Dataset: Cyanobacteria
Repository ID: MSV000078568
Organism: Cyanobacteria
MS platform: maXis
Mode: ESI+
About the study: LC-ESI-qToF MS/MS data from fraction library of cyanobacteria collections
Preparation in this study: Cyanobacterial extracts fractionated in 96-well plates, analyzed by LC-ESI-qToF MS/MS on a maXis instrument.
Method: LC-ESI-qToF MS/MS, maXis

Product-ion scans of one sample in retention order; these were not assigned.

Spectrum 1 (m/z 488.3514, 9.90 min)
221.139  43 / 226.950  54 / 289.119  42 / 303.098  41 / 351.196  47 / 477.845  100 / 485.360  68 / 485.784  77 / 486.501  46 / 486.788  42

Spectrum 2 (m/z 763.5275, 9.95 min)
145.048  14 / 226.949  18 / 270.223  17 / 291.194  16 / 312.256  25 / 495.291  100 / 496.294  18 / 509.271  40 / 511.284  17 / 602.448  16

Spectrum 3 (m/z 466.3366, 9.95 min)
128.954  87 / 166.086  100 / 200.969  80 / 225.054  87 / 391.883  83 / 411.231  83 / 415.926  80 / 423.145  89 / 463.793  83 / 464.405  89

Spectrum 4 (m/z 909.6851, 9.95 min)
158.963  37 / 226.952  100 / 388.031  26 / 417.145  22 / 430.913  27 / 592.202  22 / 614.478  22 / 702.853  22 / 770.854  40 / 906.480  23

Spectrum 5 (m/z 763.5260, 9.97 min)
259.081  15 / 291.192  24 / 312.261  16 / 313.268  14 / 473.317  15 / 495.292  100 / 496.300  47 / 508.554  14 / 509.274  44 / 511.291  29

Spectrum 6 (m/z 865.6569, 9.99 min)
159.002  72 / 178.120  65 / 206.998  64 / 340.853  68 / 375.179  81 / 386.880  71 / 522.602  100 / 574.858  72 / 670.294  67 / 734.660  67

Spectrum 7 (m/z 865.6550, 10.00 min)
184.890  61 / 201.127  64 / 226.949  85 / 311.144  60 / 320.863  86 / 362.927  100 / 412.051  60 / 446.802  59 / 537.175  62 / 862.684  61

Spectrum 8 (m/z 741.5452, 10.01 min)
201.111  31 / 223.205  42 / 311.257  80 / 312.260  22 / 325.234  33 / 437.323  20 / 561.453  100 / 562.456  36 / 579.460  17 / 580.471  13

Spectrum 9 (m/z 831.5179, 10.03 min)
305.183  8 / 314.180  8 / 387.972  7 / 495.298  19 / 566.901  7 / 763.497  100 / 764.497  38 / 765.500  26 / 785.443  10 / 786.455  8

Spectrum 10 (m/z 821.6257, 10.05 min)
191.147  54 / 226.954  100 / 243.945  60 / 255.108  82 / 288.923  55 / 294.938  53 / 356.813  61 / 594.476  58 / 818.546  71 / 819.575  59

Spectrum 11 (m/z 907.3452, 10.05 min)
116.053  11 / 172.115  100 / 173.119  13 / 218.104  7 / 439.136  13 / 441.131  8 / 485.121  60 / 486.124  21 / 487.117  65 / 488.122  13

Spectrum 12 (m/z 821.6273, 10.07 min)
226.949  100 / 307.158  57 / 353.202  69 / 437.175  60 / 491.359  55 / 508.536  63 / 529.256  60 / 689.102  55 / 763.496  87 / 819.547  65

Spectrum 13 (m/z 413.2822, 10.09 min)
255.207  13 / 301.139  47 / 302.146  12 / 339.873  15 / 371.169  21 / 374.173  16 / 395.367  16 / 410.468  100 / 411.303  16 / 411.473  61

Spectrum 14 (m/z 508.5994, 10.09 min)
254.282  59 / 256.263  100 / 256.297  50 / 257.264  68 / 282.313  73 / 284.297  69 / 284.335  46 / 376.846  46 / 492.547  62 / 506.569  59

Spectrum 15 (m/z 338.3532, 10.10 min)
111.119  58 / 125.150  48 / 125.876  50 / 135.126  52 / 163.147  89 / 170.155  51 / 177.168  45 / 254.286  90 / 294.115  58 / 321.316  100

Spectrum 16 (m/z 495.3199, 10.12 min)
158.965  56 / 226.951  100 / 242.281  72 / 270.315  82 / 338.235  43 / 360.322  58 / 362.952  45 / 373.204  46 / 415.265  50 / 492.554  93

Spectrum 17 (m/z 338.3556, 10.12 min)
97.062  14 / 97.101  14 / 170.154  20 / 191.175  13 / 223.242  16 / 237.216  19 / 254.243  19 / 303.306  48 / 321.313  100 / 322.314  50

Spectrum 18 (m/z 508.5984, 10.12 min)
253.873  36 / 256.260  100 / 257.264  49 / 262.911  35 / 304.923  42 / 326.912  34 / 344.120  37 / 413.269  51 / 465.332  51 / 492.542  70

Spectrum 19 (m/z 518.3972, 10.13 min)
249.068  23 / 270.309  21 / 305.129  37 / 361.194  100 / 362.206  24 / 451.377  79 / 452.381  22 / 452.424  15 / 473.318  97 / 474.321  50

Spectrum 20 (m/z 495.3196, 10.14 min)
83.026  15 / 158.965  76 / 226.952  100 / 272.319  15 / 279.286  15 / 318.691  21 / 362.927  31 / 417.014  17 / 437.803  18 / 453.791  23

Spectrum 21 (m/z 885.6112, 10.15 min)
226.950  7 / 306.893  5 / 361.206  5 / 413.266  28 / 414.277  7 / 494.564  26 / 495.299  100 / 495.561  9 / 496.302  32 / 497.304  7

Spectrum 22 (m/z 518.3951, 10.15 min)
249.071  25 / 270.315  27 / 305.128  36 / 361.193  73 / 362.199  37 / 417.260  26 / 451.375  39 / 452.376  25 / 473.315  100 / 474.322  23

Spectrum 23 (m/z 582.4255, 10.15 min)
108.075  30 / 119.091  29 / 150.135  31 / 303.271  31 / 385.280  32 / 536.575  30 / 561.460  100 / 562.440  33 / 579.349  62 / 579.404  33

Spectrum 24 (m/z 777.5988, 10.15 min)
185.123  66 / 200.952  70 / 242.921  59 / 362.923  100 / 413.266  59 / 439.354  59 / 441.300  88 / 651.364  87 / 774.628  60 / 775.880  79

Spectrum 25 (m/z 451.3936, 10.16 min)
189.010  15 / 323.316  16 / 336.929  19 / 366.235  16 / 371.172  16 / 396.196  16 / 413.264  100 / 413.854  17 / 414.268  26 / 414.308  17

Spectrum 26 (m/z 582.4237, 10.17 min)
214.148  66 / 226.954  92 / 268.310  65 / 312.276  55 / 325.233  89 / 561.454  57 / 579.918  100 / 580.423  77 / 580.511  57 / 580.602  81

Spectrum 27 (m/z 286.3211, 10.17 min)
214.008  4 / 284.295  100

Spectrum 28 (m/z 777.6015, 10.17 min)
158.959  72 / 262.910  62 / 301.150  59 / 349.222  62 / 371.257  72 / 385.233  99 / 445.331  100 / 611.398  62 / 643.030  71 / 714.848  62

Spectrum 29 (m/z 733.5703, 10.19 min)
226.950  74 / 263.122  100 / 341.195  56 / 362.931  82 / 596.909  59 / 662.413  59 / 663.463  90 / 667.704  57 / 708.822  59 / 729.997  55

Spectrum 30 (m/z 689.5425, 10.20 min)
226.954  100 / 280.891  71 / 299.984  65 / 331.182  67 / 335.266  67 / 438.220  68 / 442.852  65 / 540.903  74 / 634.395  69 / 679.953  87
